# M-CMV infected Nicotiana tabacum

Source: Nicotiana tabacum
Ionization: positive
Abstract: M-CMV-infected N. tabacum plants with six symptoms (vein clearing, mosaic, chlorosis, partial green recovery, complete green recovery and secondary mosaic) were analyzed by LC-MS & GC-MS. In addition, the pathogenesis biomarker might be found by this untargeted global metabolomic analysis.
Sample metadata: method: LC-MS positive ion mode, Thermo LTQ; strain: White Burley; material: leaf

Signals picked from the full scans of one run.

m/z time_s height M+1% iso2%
935.9 365 1.9e4 - -
209.2 365 1.7e4 - -
975.7 365 1.5e4 - -
818.7 365 1.5e4 77 -
984.1 365 1.5e4 - -
972.6 365 1.4e4 - -
957.7 365 1.4e4 - -
817.9 365 1.4e4 - -
912.9 365 1.2e4 - -
538.3 365 1.2e4 - -
192.2 365 1.2e4 - -
605.8 365 1.1e4 - -
608.6 365 1.1e4 - -
986.3 365 1.0e4 - -
859.5 365 1.0e4 - -
618.6 365 9.8e3 - -
997.0 366 4.2e4 84 -
918.8 366 2.4e4 55 -
916.8 366 2.4e4 - -
924.7 366 2.4e4 79 -
210.2 366 2.3e4 - -
883.6 366 2.3e4 - -
953.0 366 2.1e4 74 -
825.8 366 2.0e4 - -
923.8 366 2.0e4 - -
928.8 366 1.9e4 - -
375.5 366 1.9e4 - -
951.8 366 1.9e4 - -
627.7 366 1.9e4 - -
970.8 366 1.8e4 - -
768.7 366 1.8e4 - -
765.9 366 1.7e4 - -
979.8 366 1.7e4 - -
836.7 366 1.7e4 - -
462.2 366 1.6e4 - -
838.7 366 1.4e4 - -
859.0 366 1.2e4 - -
763.9 366 1.2e4 - -
974.3 366 1.2e4 - -
867.1 366 1.1e4 - -
